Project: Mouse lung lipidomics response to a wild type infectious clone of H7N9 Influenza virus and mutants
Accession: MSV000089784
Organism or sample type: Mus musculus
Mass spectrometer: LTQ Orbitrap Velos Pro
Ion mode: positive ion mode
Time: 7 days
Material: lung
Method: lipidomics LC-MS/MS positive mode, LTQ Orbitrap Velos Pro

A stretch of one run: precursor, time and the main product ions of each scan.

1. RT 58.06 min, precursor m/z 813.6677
m/z 184.0135, Int. 100
m/z 184.9843, Int. 23
m/z 185.9899, Int. 5
m/z 628.5800, Int. 3
m/z 629.6217, Int. 3
m/z 630.7244, Int. 1
m/z 752.7538, Int. 3
m/z 753.6277, Int. 22
m/z 754.6301, Int. 11
m/z 794.7522, Int. 13
m/z 795.7441, Int. 18

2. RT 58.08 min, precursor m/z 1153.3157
m/z 115.1172, Int. 13
m/z 128.0307, Int. 73
m/z 128.1415, Int. 100
m/z 199.7722, Int. 12
m/z 199.7769, Int. 12
m/z 243.0367, Int. 17
m/z 278.8575, Int. 16
m/z 293.8707, Int. 14
m/z 371.1725, Int. 15
m/z 372.7338, Int. 13
m/z 408.8033, Int. 15
m/z 458.2087, Int. 18
m/z 488.8944, Int. 16
m/z 551.5692, Int. 15
m/z 553.2965, Int. 18
m/z 623.4267, Int. 14
m/z 803.2141, Int. 16

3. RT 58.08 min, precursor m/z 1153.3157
m/z 431.0897, Int. 21
m/z 1117.7480, Int. 41
m/z 1118.4095, Int. 100

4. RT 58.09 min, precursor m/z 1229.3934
m/z 471.2994, Int. 35
m/z 494.2838, Int. 27
m/z 496.5004, Int. 42
m/z 497.3609, Int. 25
m/z 593.3761, Int. 44
m/z 726.7032, Int. 37
m/z 734.5017, Int. 33
m/z 762.6699, Int. 34
m/z 784.7880, Int. 35
m/z 787.2155, Int. 60
m/z 875.3582, Int. 30
m/z 889.8652, Int. 46
m/z 1024.0293, Int. 29
m/z 1033.0397, Int. 50
m/z 1050.7878, Int. 22
m/z 1060.9720, Int. 21
m/z 1072.0355, Int. 45
m/z 1076.0016, Int. 27
m/z 1089.9521, Int. 49
m/z 1100.0598, Int. 37
m/z 1113.8828, Int. 24
m/z 1143.3392, Int. 33
m/z 1154.7323, Int. 35
m/z 1167.0457, Int. 21
m/z 1169.9434, Int. 100
m/z 1171.3036, Int. 22
m/z 1186.1469, Int. 30
m/z 1229.3912, Int. 44

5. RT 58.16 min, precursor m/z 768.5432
m/z 184.0378, Int. 3
m/z 341.3514, Int. 1
m/z 563.6387, Int. 1
m/z 627.6050, Int. 100
m/z 628.3235, Int. 4
m/z 708.7159, Int. 1
m/z 709.6052, Int. 40
m/z 710.2822, Int. 2
m/z 725.5798, Int. 13

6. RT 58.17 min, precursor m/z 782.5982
m/z 184.0445, Int. 19
m/z 264.2415, Int. 2
m/z 364.2759, Int. 1
m/z 365.3215, Int. 2
m/z 389.3749, Int. 7
m/z 390.3417, Int. 12
m/z 391.3329, Int. 7
m/z 392.3334, Int. 21
m/z 393.3508, Int. 27
m/z 394.3404, Int. 11
m/z 590.7739, Int. 2
m/z 598.6925, Int. 2
m/z 599.5886, Int. 12
m/z 602.6655, Int. 40
m/z 604.7609, Int. 4
m/z 620.6782, Int. 17
m/z 639.8366, Int. 2
m/z 640.6287, Int. 1
m/z 641.6660, Int. 9
m/z 722.6736, Int. 51
m/z 723.6179, Int. 100
m/z 724.6104, Int. 3
m/z 739.7708, Int. 1
m/z 763.7142, Int. 10
m/z 764.7085, Int. 12

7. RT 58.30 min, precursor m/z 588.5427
m/z 262.2250, Int. 53
m/z 263.2413, Int. 2
m/z 264.3023, Int. 4
m/z 269.2211, Int. 1
m/z 276.3305, Int. 1
m/z 280.2645, Int. 4
m/z 283.2889, Int. 2
m/z 307.3346, Int. 1
m/z 313.2548, Int. 24
m/z 314.2748, Int. 48
m/z 315.2417, Int. 36
m/z 316.0680, Int. 3
m/z 326.3772, Int. 4
m/z 471.3187, Int. 1
m/z 483.3273, Int. 1
m/z 487.5268, Int. 1
m/z 525.5150, Int. 4
m/z 527.8510, Int. 1
m/z 529.1655, Int. 1
m/z 530.4130, Int. 3
m/z 543.8643, Int. 1
m/z 551.6105, Int. 2
m/z 552.6973, Int. 6
m/z 553.5586, Int. 89
m/z 558.6570, Int. 15
m/z 570.6307, Int. 100
m/z 571.5955, Int. 41
m/z 572.5720, Int. 2

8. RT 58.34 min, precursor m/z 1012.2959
m/z 267.0593, Int. 11
m/z 268.9423, Int. 3
m/z 281.1131, Int. 54
m/z 281.7917, Int. 3
m/z 325.0627, Int. 5
m/z 341.1346, Int. 27
m/z 355.0804, Int. 47
m/z 359.0711, Int. 3
m/z 362.3696, Int. 3
m/z 371.1415, Int. 11
m/z 413.2901, Int. 3
m/z 429.0987, Int. 76
m/z 430.2213, Int. 5
m/z 445.2284, Int. 23
m/z 503.2276, Int. 81
m/z 519.3070, Int. 13
m/z 725.2550, Int. 5
m/z 741.2998, Int. 4
m/z 818.1798, Int. 2
m/z 849.7745, Int. 4
m/z 947.2240, Int. 4
m/z 955.2875, Int. 3
m/z 956.8505, Int. 7
m/z 961.5049, Int. 5
m/z 962.5393, Int. 31
m/z 963.3280, Int. 100
m/z 977.2834, Int. 35
m/z 995.4333, Int. 4

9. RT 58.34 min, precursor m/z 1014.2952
m/z 220.9589, Int. 4
m/z 266.9656, Int. 11
m/z 341.0414, Int. 17
m/z 342.0353, Int. 10
m/z 355.2806, Int. 20
m/z 356.1952, Int. 10
m/z 357.1209, Int. 12
m/z 359.0672, Int. 4
m/z 373.1096, Int. 3
m/z 410.2213, Int. 6
m/z 415.0156, Int. 6
m/z 429.1439, Int. 33
m/z 430.0951, Int. 23
m/z 431.0904, Int. 36
m/z 445.2492, Int. 8
m/z 447.2255, Int. 6
m/z 503.2408, Int. 14
m/z 504.4310, Int. 9
m/z 505.1989, Int. 18
m/z 652.0565, Int. 6
m/z 653.6611, Int. 4
m/z 709.5538, Int. 5
m/z 727.2538, Int. 9
m/z 950.1420, Int. 7
m/z 965.2146, Int. 100
m/z 979.4136, Int. 45
m/z 995.9485, Int. 3
m/z 996.9862, Int. 4

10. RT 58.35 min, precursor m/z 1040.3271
m/z 251.0542, Int. 4
m/z 267.0105, Int. 16
m/z 281.0450, Int. 35
m/z 282.0722, Int. 18
m/z 326.2145, Int. 10
m/z 328.0473, Int. 5
m/z 341.0233, Int. 42
m/z 342.0739, Int. 11
m/z 355.0950, Int. 44
m/z 356.0759, Int. 21
m/z 371.0965, Int. 10
m/z 372.1498, Int. 9
m/z 415.1400, Int. 5
m/z 429.1143, Int. 100
m/z 430.1519, Int. 53
m/z 445.2038, Int. 8
m/z 446.0861, Int. 30
m/z 503.1284, Int. 67
m/z 504.1408, Int. 54
m/z 519.1900, Int. 6
m/z 520.1945, Int. 9
m/z 623.5164, Int. 7
m/z 651.3398, Int. 4
m/z 964.2441, Int. 62
m/z 977.2488, Int. 9
m/z 978.3981, Int. 38
m/z 980.5743, Int. 4
m/z 1023.0538, Int. 15

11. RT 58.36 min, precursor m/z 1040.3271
m/z 221.0874, Int. 3
m/z 249.1389, Int. 3
m/z 265.0655, Int. 6
m/z 267.0160, Int. 12
m/z 281.1118, Int. 45
m/z 325.0707, Int. 6
m/z 341.0008, Int. 24
m/z 355.0884, Int. 75
m/z 359.1429, Int. 6
m/z 371.1889, Int. 21
m/z 415.0575, Int. 9
m/z 429.1241, Int. 100
m/z 430.1400, Int. 2
m/z 445.1809, Int. 20
m/z 502.3560, Int. 3
m/z 503.2137, Int. 75
m/z 519.3103, Int. 5
m/z 577.3127, Int. 5
m/z 650.7776, Int. 5
m/z 725.1541, Int. 3
m/z 777.7886, Int. 2
m/z 872.7670, Int. 2
m/z 962.6896, Int. 7
m/z 963.3693, Int. 34
m/z 977.3859, Int. 27
m/z 978.4780, Int. 2
m/z 997.1176, Int. 4
m/z 1022.3843, Int. 7

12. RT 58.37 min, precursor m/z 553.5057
m/z 123.0863, Int. 12
m/z 124.1091, Int. 6
m/z 125.1092, Int. 5
m/z 126.0902, Int. 2
m/z 137.0918, Int. 11
m/z 138.0975, Int. 5
m/z 139.1650, Int. 3
m/z 151.1237, Int. 6
m/z 152.1334, Int. 3
m/z 165.1457, Int. 5
m/z 166.1613, Int. 3
m/z 221.2032, Int. 11
m/z 222.1958, Int. 9
m/z 239.2145, Int. 100
m/z 240.2100, Int. 89
m/z 241.1346, Int. 8
m/z 295.2605, Int. 2
m/z 296.3693, Int. 3
m/z 297.2842, Int. 3
m/z 298.2675, Int. 2

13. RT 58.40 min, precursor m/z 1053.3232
m/z 415.1728, Int. 12
m/z 428.3209, Int. 16
m/z 431.3850, Int. 10
m/z 441.2386, Int. 9
m/z 605.5511, Int. 12
m/z 606.5237, Int. 8
m/z 619.0187, Int. 15
m/z 659.8016, Int. 10
m/z 692.7131, Int. 19
m/z 719.7015, Int. 17
m/z 744.7816, Int. 9
m/z 756.5485, Int. 9
m/z 766.7699, Int. 11
m/z 793.7583, Int. 18
m/z 811.2644, Int. 9
m/z 813.6187, Int. 16
m/z 828.8787, Int. 21
m/z 863.4833, Int. 11
m/z 879.9801, Int. 10
m/z 890.0699, Int. 10
m/z 908.5042, Int. 26
m/z 936.7139, Int. 12
m/z 973.9011, Int. 14
m/z 1012.2811, Int. 14
m/z 1018.1445, Int. 11
m/z 1021.8466, Int. 17
m/z 1035.0353, Int. 100
m/z 1035.9548, Int. 82

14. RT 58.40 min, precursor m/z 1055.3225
m/z 283.2709, Int. 4
m/z 313.2621, Int. 3
m/z 353.2400, Int. 2
m/z 355.0923, Int. 7
m/z 387.2913, Int. 2
m/z 404.2137, Int. 3
m/z 415.3524, Int. 20
m/z 429.1712, Int. 6
m/z 433.2823, Int. 100
m/z 433.8998, Int. 5
m/z 445.3866, Int. 2
m/z 461.2181, Int. 4
m/z 505.2775, Int. 23
m/z 604.5770, Int. 2
m/z 645.6255, Int. 13
m/z 663.6370, Int. 1
m/z 670.6911, Int. 2
m/z 743.5747, Int. 12
m/z 779.7887, Int. 2
m/z 979.7629, Int. 2
m/z 1020.1263, Int. 5
m/z 1037.0110, Int. 6
m/z 1037.9548, Int. 31

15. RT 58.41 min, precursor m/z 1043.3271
m/z 269.0996, Int. 17
m/z 281.0333, Int. 43
m/z 282.1174, Int. 45
m/z 283.1082, Int. 28
m/z 341.1583, Int. 42
m/z 342.2732, Int. 29
m/z 343.1823, Int. 26
m/z 355.1882, Int. 55
m/z 356.1270, Int. 38
m/z 357.1268, Int. 44
m/z 372.2064, Int. 14
m/z 373.1530, Int. 14
m/z 429.2947, Int. 16
m/z 430.0743, Int. 57
m/z 431.2095, Int. 100
m/z 432.1804, Int. 16
m/z 445.2727, Int. 17
m/z 503.3214, Int. 52
m/z 504.1642, Int. 34
m/z 505.2379, Int. 58
m/z 506.2233, Int. 45
m/z 727.2849, Int. 13
m/z 890.0647, Int. 13
m/z 964.5197, Int. 16
m/z 966.3654, Int. 93
m/z 980.2975, Int. 94
m/z 984.5148, Int. 13
m/z 1024.9891, Int. 16

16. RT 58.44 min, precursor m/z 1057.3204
m/z 314.2946, Int. 8
m/z 337.3012, Int. 4
m/z 415.3631, Int. 7
m/z 417.3320, Int. 4
m/z 424.2401, Int. 5
m/z 433.3300, Int. 94
m/z 434.2808, Int. 100
m/z 435.3485, Int. 17
m/z 457.3507, Int. 4
m/z 475.2682, Int. 6
m/z 505.3317, Int. 12
m/z 506.2967, Int. 18
m/z 599.5143, Int. 5
m/z 600.7053, Int. 4
m/z 603.8323, Int. 5
m/z 624.6387, Int. 7
m/z 645.5597, Int. 10
m/z 646.5636, Int. 18
m/z 721.6124, Int. 4
m/z 740.9510, Int. 4
m/z 744.5349, Int. 14
m/z 764.8002, Int. 7
m/z 814.7639, Int. 6
m/z 817.9014, Int. 5
m/z 996.9847, Int. 4
m/z 997.8783, Int. 7
m/z 1038.8962, Int. 56
m/z 1039.8287, Int. 15

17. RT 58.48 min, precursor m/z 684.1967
m/z 147.0647, Int. 2
m/z 149.0440, Int. 30
m/z 167.0545, Int. 7
m/z 207.0305, Int. 3
m/z 209.0104, Int. 2
m/z 221.0831, Int. 36
m/z 223.0622, Int. 6
m/z 225.0416, Int. 29
m/z 227.0206, Int. 2
m/z 239.0934, Int. 18
m/z 266.9974, Int. 4
m/z 281.0497, Int. 12
m/z 285.0081, Int. 23
m/z 295.1013, Int. 3
m/z 299.0602, Int. 16
m/z 324.9839, Int. 2
m/z 341.0161, Int. 64
m/z 342.9959, Int. 2
m/z 344.9754, Int. 1
m/z 355.0680, Int. 59
m/z 359.0267, Int. 100
m/z 400.9827, Int. 11
m/z 415.0341, Int. 3
m/z 418.9928, Int. 7
m/z 429.0865, Int. 34
m/z 475.0010, Int. 5
m/z 489.0518, Int. 2

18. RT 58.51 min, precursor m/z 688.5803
m/z 223.1420, Int. 2
m/z 283.0233, Int. 2
m/z 297.2399, Int. 2
m/z 315.3101, Int. 3
m/z 339.3122, Int. 14
m/z 341.1602, Int. 4
m/z 342.1648, Int. 6
m/z 343.0559, Int. 11
m/z 344.0131, Int. 4
m/z 345.0730, Int. 4
m/z 355.0757, Int. 3
m/z 356.0895, Int. 5
m/z 357.0647, Int. 12
m/z 358.0794, Int. 5
m/z 359.0541, Int. 6
m/z 389.3163, Int. 11
m/z 429.1149, Int. 8
m/z 430.1152, Int. 16
m/z 431.1041, Int. 57
m/z 432.0935, Int. 35
m/z 433.0963, Int. 51
m/z 434.1102, Int. 2
m/z 447.1942, Int. 1
m/z 449.1685, Int. 2
m/z 653.7076, Int. 15
m/z 655.0850, Int. 2
m/z 671.5956, Int. 100
m/z 672.6437, Int. 2

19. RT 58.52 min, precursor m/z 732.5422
m/z 184.0747, Int. 100
m/z 340.3976, Int. 1
m/z 364.2823, Int. 16
m/z 365.2953, Int. 21
m/z 366.2757, Int. 10
m/z 367.3126, Int. 4
m/z 368.3698, Int. 8
m/z 369.4161, Int. 4
m/z 392.4160, Int. 4
m/z 393.3822, Int. 6
m/z 394.3613, Int. 3
m/z 591.6127, Int. 7
m/z 713.6694, Int. 2
m/z 714.6986, Int. 10

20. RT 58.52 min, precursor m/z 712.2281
m/z 97.1025, Int. 3
m/z 100.0431, Int. 3
m/z 118.1450, Int. 3
m/z 130.8302, Int. 2
m/z 134.8393, Int. 3
m/z 184.0721, Int. 7
m/z 201.0531, Int. 3
m/z 228.7568, Int. 3
m/z 242.1808, Int. 2
m/z 261.9214, Int. 3
m/z 266.2827, Int. 100
m/z 266.3121, Int. 3
m/z 294.3138, Int. 23
m/z 295.7693, Int. 3
m/z 300.7554, Int. 2
m/z 313.2217, Int. 3
m/z 341.0095, Int. 3
m/z 355.0657, Int. 4
m/z 359.0263, Int. 5
m/z 367.3186, Int. 11
m/z 429.0871, Int. 7
m/z 439.3419, Int. 13
m/z 440.5298, Int. 3
m/z 453.3537, Int. 3
m/z 514.3878, Int. 3
m/z 537.4781, Int. 4
m/z 551.5051, Int. 9
m/z 668.8405, Int. 3

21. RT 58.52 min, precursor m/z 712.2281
m/z 266.2189, Int. 100
m/z 293.2401, Int. 5
m/z 294.3673, Int. 29
m/z 311.2353, Int. 10
m/z 367.2884, Int. 40
m/z 385.3770, Int. 8
m/z 420.3502, Int. 5
m/z 425.4654, Int. 12
m/z 429.0338, Int. 52
m/z 439.3432, Int. 48
m/z 453.4901, Int. 9
m/z 503.0981, Int. 8
m/z 537.5323, Int. 6
m/z 551.5547, Int. 25
m/z 565.5185, Int. 12
m/z 587.5707, Int. 20
m/z 588.5085, Int. 9
m/z 593.1390, Int. 23
m/z 613.6051, Int. 9
m/z 614.6492, Int. 7
m/z 649.4730, Int. 7
m/z 653.5623, Int. 13
m/z 665.6051, Int. 5
m/z 666.5088, Int. 18
m/z 667.5696, Int. 26
m/z 693.5699, Int. 20
m/z 694.6295, Int. 34
m/z 695.6090, Int. 38

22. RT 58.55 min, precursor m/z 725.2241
m/z 94.1287, Int. 3
m/z 95.0854, Int. 5
m/z 99.0817, Int. 3
m/z 120.9658, Int. 7
m/z 146.9810, Int. 100
m/z 184.0718, Int. 6
m/z 184.1367, Int. 4
m/z 276.9782, Int. 4
m/z 334.7713, Int. 4
m/z 357.9022, Int. 5
m/z 361.2661, Int. 4
m/z 430.9085, Int. 4
m/z 441.2417, Int. 4
m/z 480.6754, Int. 4
m/z 542.4833, Int. 7
m/z 579.5314, Int. 35
m/z 600.5647, Int. 12
m/z 601.5136, Int. 19
m/z 666.4789, Int. 5
m/z 681.4700, Int. 6
m/z 718.7528, Int. 3

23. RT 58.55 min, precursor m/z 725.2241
m/z 184.0679, Int. 3
m/z 361.2306, Int. 6
m/z 362.3139, Int. 7
m/z 364.2151, Int. 24
m/z 365.2387, Int. 18
m/z 386.3436, Int. 2
m/z 425.3559, Int. 1
m/z 441.3621, Int. 2
m/z 452.5422, Int. 2
m/z 561.6605, Int. 2
m/z 578.3317, Int. 1
m/z 579.5592, Int. 10
m/z 583.6705, Int. 2
m/z 584.6223, Int. 2
m/z 600.6205, Int. 16
m/z 601.5654, Int. 100
m/z 602.5393, Int. 3
m/z 623.3909, Int. 1
m/z 624.4382, Int. 5
m/z 627.5604, Int. 7
m/z 666.6223, Int. 9
m/z 679.6643, Int. 2
m/z 680.6309, Int. 6
m/z 681.5403, Int. 20
m/z 682.6146, Int. 6
m/z 706.6014, Int. 6
m/z 707.6147, Int. 11
m/z 708.4235, Int. 1

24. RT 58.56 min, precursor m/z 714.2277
m/z 266.3309, Int. 48
m/z 267.3160, Int. 36
m/z 283.2336, Int. 100
m/z 283.9254, Int. 9
m/z 295.3241, Int. 19
m/z 309.3289, Int. 60
m/z 350.2799, Int. 9
m/z 355.1544, Int. 13
m/z 367.4412, Int. 7
m/z 378.3035, Int. 17
m/z 429.2245, Int. 16
m/z 431.2651, Int. 31
m/z 469.5370, Int. 12
m/z 538.5580, Int. 15
m/z 539.6029, Int. 9
m/z 551.5870, Int. 10
m/z 552.6936, Int. 7
m/z 569.1115, Int. 8
m/z 578.3839, Int. 7
m/z 595.2842, Int. 9
m/z 651.5947, Int. 7
m/z 654.6143, Int. 24
m/z 670.7634, Int. 9
m/z 671.6085, Int. 13
m/z 678.8123, Int. 16
m/z 695.8485, Int. 54
m/z 696.7950, Int. 79
m/z 697.7224, Int. 77

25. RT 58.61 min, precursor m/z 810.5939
m/z 90.0660, Int. 2
m/z 124.9989, Int. 2
m/z 146.9810, Int. 74
m/z 184.0721, Int. 100
m/z 467.2513, Int. 3
m/z 526.3243, Int. 1
m/z 605.5466, Int. 33
m/z 626.5757, Int. 5
m/z 627.5276, Int. 87
m/z 750.5715, Int. 6
m/z 751.5192, Int. 54
m/z 810.5922, Int. 36

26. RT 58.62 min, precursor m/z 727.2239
m/z 163.9496, Int. 7
m/z 311.2076, Int. 6
m/z 364.3511, Int. 27
m/z 365.2953, Int. 25
m/z 390.2331, Int. 8
m/z 391.2907, Int. 11
m/z 414.3716, Int. 9
m/z 433.2531, Int. 8
m/z 446.4601, Int. 6
m/z 453.4455, Int. 12
m/z 454.5096, Int. 7
m/z 552.6112, Int. 8
m/z 580.6710, Int. 15
m/z 581.5540, Int. 12
m/z 586.6073, Int. 27
m/z 601.6440, Int. 19
m/z 602.6819, Int. 100
m/z 603.6968, Int. 30
m/z 615.5990, Int. 7
m/z 629.5671, Int. 25
m/z 667.4822, Int. 31
m/z 668.5693, Int. 16
m/z 682.0448, Int. 10
m/z 682.6493, Int. 12
m/z 683.6263, Int. 72
m/z 684.6384, Int. 41
m/z 708.7635, Int. 15
m/z 709.6615, Int. 20

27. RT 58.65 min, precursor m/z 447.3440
m/z 85.1051, Int. 16
m/z 99.0806, Int. 14
m/z 141.0452, Int. 69
m/z 148.9556, Int. 7
m/z 167.0149, Int. 2
m/z 287.3288, Int. 1
m/z 289.0440, Int. 100
m/z 289.6995, Int. 4
m/z 307.1475, Int. 33
m/z 431.1611, Int. 6

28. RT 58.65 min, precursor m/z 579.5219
m/z 123.0756, Int. 8
m/z 135.0264, Int. 17
m/z 136.1116, Int. 6
m/z 137.0735, Int. 6
m/z 138.1131, Int. 5
m/z 149.0359, Int. 6
m/z 150.1065, Int. 6
m/z 151.0412, Int. 6
m/z 163.1191, Int. 5
m/z 165.1749, Int. 6
m/z 222.2030, Int. 5
m/z 239.2071, Int. 47
m/z 240.1982, Int. 49
m/z 241.1812, Int. 12
m/z 247.2951, Int. 17
m/z 248.2263, Int. 17
m/z 249.2096, Int. 8
m/z 265.2267, Int. 80
m/z 266.2427, Int. 100
m/z 267.2325, Int. 36
m/z 313.2772, Int. 12
m/z 314.2846, Int. 22
m/z 315.2982, Int. 12
m/z 321.3796, Int. 14
m/z 322.3194, Int. 17
m/z 323.3293, Int. 10
m/z 504.5428, Int. 12
m/z 505.5736, Int. 12

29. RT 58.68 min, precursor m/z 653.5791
m/z 263.2749, Int. 13
m/z 264.2916, Int. 7
m/z 269.2871, Int. 9
m/z 297.3142, Int. 15
m/z 311.3199, Int. 14
m/z 313.2857, Int. 24
m/z 339.3553, Int. 10
m/z 341.3061, Int. 38
m/z 354.3350, Int. 8
m/z 355.3264, Int. 72
m/z 356.2981, Int. 89
m/z 369.3289, Int. 8
m/z 371.3367, Int. 13
m/z 379.3195, Int. 66
m/z 380.2921, Int. 100
m/z 381.2692, Int. 11
m/z 382.3471, Int. 9
m/z 387.4457, Int. 10
m/z 407.4089, Int. 10
m/z 408.3732, Int. 17
m/z 548.6094, Int. 17
m/z 561.5960, Int. 11
m/z 576.5376, Int. 75
m/z 579.6469, Int. 14
m/z 590.6635, Int. 9
m/z 597.6107, Int. 12
m/z 635.6331, Int. 43
m/z 636.5540, Int. 28

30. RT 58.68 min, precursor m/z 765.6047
m/z 124.9991, Int. 3
m/z 184.0721, Int. 100
m/z 185.0758, Int. 34
m/z 186.0765, Int. 26
m/z 187.0798, Int. 4
